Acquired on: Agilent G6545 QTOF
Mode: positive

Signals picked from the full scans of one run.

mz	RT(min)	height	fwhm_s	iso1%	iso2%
485.290	9.14	6.0e4	4	33	7
530.349	9.15	3.1e5	4	32	6
502.317	9.15	3.6e4	4	34	7
533.503	9.16	2.2e4	8	36	7
418.287	9.16	2.1e4	4	36	9
531.489	9.16	5.8e4	7	35	-
519.490	9.17	5.6e5	3	34	6
618.428	9.19	4.3e4	4	-	-
602.433	9.20	5.1e4	4	44	9
658.510	9.21	2.3e4	6	36	9
264.233	9.23	3.0e4	6	19	-
410.374	9.23	2.2e4	7	25	5
614.484	9.24	3.4e4	7	34	-
619.436	9.24	2.8e4	9	28	8
570.458	9.26	4.6e4	6	33	7
575.413	9.27	2.8e4	6	33	8
526.432	9.29	6.2e4	6	31	6
531.387	9.29	4.0e4	6	29	7
554.463	9.30	3.5e4	8	31	-
487.361	9.31	6.3e4	6	27	6
482.406	9.31	6.1e4	6	28	6
510.437	9.31	6.6e4	7	30	7
545.505	9.32	9.2e4	4	39	-
443.335	9.33	1.2e5	6	24	4
466.411	9.33	9.3e4	7	26	6
438.380	9.33	4.3e4	7	25	5
394.353	9.33	2.8e4	7	25	4
422.385	9.34	1.4e5	8	24	4
399.309	9.34	8.2e4	6	23	4
256.264	9.35	3.1e5	4	17	2
378.358	9.35	6.5e4	9	21	4
355.283	9.35	4.4e4	7	21	-
939.550	9.36	1.7e5	3	77	38
600.419	9.44	4.8e5	7	42	12
599.410	9.44	8.5e4	4	-	-
559.520	9.46	3.1e4	7	40	-
547.522	9.46	3.0e5	3	37	7
282.280	9.52	9.8e4	4	18	-
330.192	9.52	3.3e4	4	24	11
102.128	9.57	2.9e4	95	-	-
144.982	9.58	3.1e4	171	-	-
143.959	9.58	2.9e4	60	8	-
573.536	9.60	6.4e4	6	41	-
220.206	9.61	4.0e4	106	18	-
337.167	9.61	3.3e4	3	22	35
243.885	9.61	2.2e4	28	18	38
582.407	9.62	3.4e4	13	-	-
714.390	9.63	1.2e5	3	38	10
492.390	9.64	2.7e4	4	27	-
469.314	9.64	2.2e4	4	26	-
584.423	9.65	1.7e5	4	42	-
353.146	9.65	5.4e4	76	-	-
315.254	9.66	9.9e4	4	18	2
786.492	9.66	6.6e4	4	41	12
360.311	9.66	6.0e4	3	20	4
337.236	9.66	6.0e4	3	19	3
568.479	9.66	4.1e4	9	33	-
241.180	9.66	2.2e4	3	15	-
466.535	9.68	8.7e4	2	33	6
524.453	9.69	7.8e4	9	29	-
672.526	9.69	2.9e4	5	37	10
575.552	9.70	1.2e5	3	39	8
480.427	9.70	1.1e5	8	27	-
457.351	9.70	8.0e4	8	27	5
448.364	9.70	2.3e4	4	30	-
436.401	9.70	1.7e5	8	25	6
413.324	9.70	5.3e4	8	26	-
656.531	9.70	2.0e4	8	41	-
628.500	9.71	4.3e4	5	35	9
642.630	9.72	3.1e4	3	46	11
612.505	9.72	2.8e4	9	39	-
589.429	9.72	2.2e4	9	35	-
421.318	9.73	8.4e4	62	25	5
584.471	9.73	6.5e4	9	32	8
545.403	9.74	2.7e4	9	34	10
540.448	9.75	7.2e4	9	30	6
496.421	9.75	6.7e4	9	28	6
501.377	9.75	3.7e4	9	30	7
452.395	9.76	5.6e4	9	24	5
408.369	9.77	4.0e4	10	28	5
369.298	9.77	2.8e4	8	-	-
392.374	9.78	8.2e4	9	25	-
620.264	9.80	3.9e4	3	-	-
621.269	9.80	2.8e4	3	29	6
584.424	9.85	2.3e5	5	41	8
583.414	9.85	3.7e4	19	-	-
395.221	9.85	2.0e4	5	25	43
494.566	9.86	6.2e4	6	39	7
429.405	9.87	3.2e4	4	28	-
284.295	9.93	7.1e4	3	18	2
428.317	9.93	3.2e4	3	41	-
541.405	9.94	3.4e4	3	40	10
834.572	9.98	2.6e4	3	56	-
811.497	9.98	2.4e4	3	49	-
600.418	9.99	4.3e5	5	41	8
599.411	9.99	2.5e5	5	-	-
434.282	9.99	3.8e4	4	-	-
435.288	9.99	2.4e4	6	29	-
962.454	10.02	2.3e5	3	59	18
284.295	10.03	2.9e4	3	24	-
414.337	10.04	3.9e4	3	30	6
930.427	10.07	8.6e4	5	56	18
885.369	10.07	8.6e4	4	58	17
584.422	10.13	2.0e5	8	-	-
459.395	10.14	2.4e4	3	30	7
600.417	10.14	1.7e5	5	37	-
599.411	10.14	1.3e5	5	-	-
607.291	10.15	1.5e5	3	31	6
606.285	10.15	1.4e5	3	-	-
353.146	10.15	3.3e4	8	-	-
421.318	10.16	4.6e4	6	26	5
612.418	10.19	2.6e4	3	-	-
583.416	10.20	2.7e5	2	-	-
568.428	10.21	9.8e5	3	35	6
567.422	10.21	5.9e5	3	-	-
585.428	10.21	9.6e4	4	27	7
613.425	10.21	5.9e4	3	42	13
599.442	10.21	4.2e4	2	45	-
613.484	10.28	6.7e4	7	41	-
575.491	10.30	9.0e4	4	38	7
982.648	10.30	7.3e4	8	61	19
954.615	10.32	3.2e4	5	56	18
959.571	10.33	6.1e4	6	53	17
532.356	10.36	1.0e5	6	32	6
421.318	10.38	3.9e4	11	25	5
353.146	10.40	3.1e4	13	27	-
385.246	10.43	4.8e4	3	22	11
583.415	10.44	5.7e4	6	-	-
584.422	10.45	7.1e4	7	56	16
338.342	10.45	3.4e4	4	25	3
568.429	10.46	3.4e5	7	37	7
567.421	10.46	1.4e5	7	-	-
613.424	10.46	2.7e4	7	41	15
732.563	10.50	1.0e5	9	45	12
754.545	10.57	2.9e4	9	42	-
797.518	10.61	4.6e4	2	48	-
792.563	10.61	2.6e4	2	48	13
820.595	10.62	9.1e4	3	51	15
613.483	10.62	3.4e4	7	40	-
603.521	10.77	3.9e4	6	41	9
714.552	10.80	7.8e4	8	43	-
696.541	10.80	3.0e4	7	45	13
736.535	10.82	4.0e4	7	46	14
960.662	10.88	4.6e4	8	56	19
937.586	10.93	5.2e4	9	-	-
938.589	10.96	2.8e4	9	-	-
794.578	11.01	2.2e4	7	51	18
822.610	11.03	1.1e5	7	50	13
799.534	11.05	6.4e4	8	48	14
939.603	11.38	6.6e4	8	46	16
962.677	11.38	2.2e4	8	56	19
801.549	11.50	5.9e4	11	48	13
824.625	11.51	5.0e4	10	54	16
798.608	11.55	2.1e4	8	51	16
965.617	11.59	3.3e4	12	56	21
775.533	11.59	2.2e4	10	43	13
791.529	11.87	3.3e4	9	46	15
777.549	12.27	3.3e4	9	-	-
